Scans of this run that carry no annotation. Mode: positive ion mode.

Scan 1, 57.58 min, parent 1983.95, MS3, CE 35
1852.0178 13
1872.6245 11
1883.3315 11
1887.0457 8
1894.3650 9
1922.9604 100
1926.3069 8
1929.4314 7
1931.1506 15
1933.7122 35
1935.5396 66
1940.9548 34
1942.0193 10
1944.8750 11
1951.6084 9
1955.1040 26
1956.7278 9
1957.5476 11
1958.6453 7
1959.8699 31
1961.5525 46
1964.0320 42
1966.2937 32
1970.9929 15
1972.1648 9
1974.0291 11
1975.4541 9
1977.2056 28

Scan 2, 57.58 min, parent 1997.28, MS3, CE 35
1495.2214 6
1786.2810 6
1896.0037 18
1901.5186 11
1912.3916 7
1920.4795 58
1925.4053 7
1928.7349 9
1934.0334 54
1941.0203 9
1946.6799 6
1951.5540 7
1954.2576 40
1956.2246 22
1963.3425 12
1967.6362 57
1969.6003 56
1970.5925 13
1973.3640 6
1974.5022 7
1977.9460 9
1982.0510 15
1984.9426 13
1988.7913 100
1991.7444 9
1993.2776 19
1994.6296 58
1995.3958 9

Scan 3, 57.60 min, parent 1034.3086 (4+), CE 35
1006.6470 12
1016.7230 7
1017.7000 8
1129.7097 9
1878.9276 30
1897.2898 18
1913.9122 9
1921.1903 18
1937.9999 36
1938.8671 7
1943.9054 15
1945.4845 29
1949.4221 34
1954.4357 15
1956.7371 9
1957.6580 17
1959.1912 24
1962.1732 7
1967.0165 46
1968.4103 19
1972.8274 11
1976.0499 10
1979.0217 9
1981.0768 27
1990.0240 100
1993.7659 61
1995.7458 8
1999.2795 7

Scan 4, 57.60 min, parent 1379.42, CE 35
606.1391 9
766.4913 13
820.7747 9
1125.8344 35
1156.2322 30
1201.9336 100

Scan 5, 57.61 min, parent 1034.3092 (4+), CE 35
1017.7340 7
1874.2059 7
1878.8132 10
1890.2714 6
1905.6210 6
1910.5475 27
1922.1801 7
1928.3601 17
1929.6008 100
1937.0154 9
1938.5647 35
1941.1171 16
1942.6920 13
1943.4186 10
1958.7323 6
1960.7443 45
1964.5509 67
1975.8986 11
1976.8978 9
1978.6920 18
1979.6044 8
1980.8094 29
1981.6569 34
1984.3455 27
1985.4862 35
1986.3265 26
1987.0194 10
1992.8542 26

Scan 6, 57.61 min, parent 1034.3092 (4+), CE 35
1006.7520 41
1862.1656 28
1872.2107 26
1882.2662 27
1886.3619 21
1891.0985 33
1896.9291 24
1917.9280 29
1921.8683 72
1933.8593 22
1936.2136 22
1939.0291 43
1966.5188 64
1967.8668 67
1969.1305 23
1970.5082 100
1971.8147 65
1974.6451 64
1975.6731 67
1978.3966 57
1985.1354 25
1988.0475 27
1989.2170 39
1992.9680 20
1995.3002 18
1997.2401 37
1998.4714 19
1999.7512 66

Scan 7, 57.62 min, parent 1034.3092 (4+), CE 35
1006.7683 26
1007.9210 40
1009.5979 22
1012.4500 27
1016.6675 25
1017.4679 18
1799.9034 60
1830.5448 28
1876.0563 26
1912.9008 59
1920.4381 31
1930.8137 20
1952.0212 28
1954.7649 24
1955.9166 47
1961.1877 70
1966.8688 21
1968.5223 19
1981.1298 22
1983.7177 66
1985.3456 20
1986.5035 47
1988.2291 40
1989.0807 24
1993.4055 20
1994.5150 85
1998.8132 100
1999.9374 18

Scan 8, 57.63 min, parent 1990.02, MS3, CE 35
1888.3555 4
1896.3215 3
1897.7402 4
1904.0874 8
1930.6709 5
1939.6377 8
1957.0083 2
1962.4270 3
1964.4783 2
1968.6292 2
1971.5212 8
1976.0698 100
1978.5576 2
1982.1628 4
1983.3660 6
1983.9817 14
1987.5178 6

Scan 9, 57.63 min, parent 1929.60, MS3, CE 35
1067.2087 5
1544.9292 22
1805.2292 8
1827.1941 7
1835.7190 12
1840.4333 10
1841.6201 11
1846.0227 9
1848.5002 6
1862.5745 6
1866.2136 7
1868.7593 25
1874.2952 92
1881.2366 7
1881.8511 13
1884.3042 49
1888.3567 20
1906.6484 100
1908.1077 12
1909.9563 7
1912.9292 5
1915.3955 34
1917.2688 13
1918.7380 5
1922.3914 8
1923.2590 7
1925.2419 5
1927.5867 16

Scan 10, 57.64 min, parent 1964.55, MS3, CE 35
1082.7301 6
1834.6636 6
1838.0452 17
1850.6411 51
1862.5474 9
1863.5435 7
1873.6418 14
1875.2471 27
1877.4617 7
1886.4038 14
1889.9561 8
1896.9604 54
1902.2871 5
1911.1331 6
1913.3647 5
1930.0735 17
1932.3953 9
1933.4514 7
1934.0823 8
1935.0923 5
1941.1379 100
1941.9473 100
1943.8625 83
1944.9714 19
1947.7483 17
1959.2126 8
1960.0310 36
1962.9224 6

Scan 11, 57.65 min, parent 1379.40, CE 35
707.3375 19
806.6595 12
914.5183 21
1027.3589 100
1057.5812 19
1103.3760 43
1171.1913 12
1197.3455 27
1203.0225 43
1215.6254 16
1248.5343 13
1316.6849 13
1349.0027 13
1351.7191 35

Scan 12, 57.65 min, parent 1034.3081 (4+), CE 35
1092.9116 3
1205.0199 4
1852.2657 8
1918.5145 8
1920.4215 50
1926.7952 10
1933.0588 3
1948.3894 5
1951.6134 10
1962.6771 7
1965.9739 7
1968.8254 5
1973.0743 11
1974.1449 7
1974.9310 100
1976.1042 5
1978.6000 4
1979.7131 8
1982.2029 4
1983.5032 17
1984.5358 6
1987.6693 67
1988.8990 6
1990.9299 8
1992.9308 10
1994.4232 7
1996.9724 5
1998.0348 6

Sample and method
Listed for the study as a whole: food metagenome, blank sample
Instrument: LTQ-FT (Thermo Fisher Scientific)
This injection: food: Cheese (Parmesan); organism: food metagenome
Title: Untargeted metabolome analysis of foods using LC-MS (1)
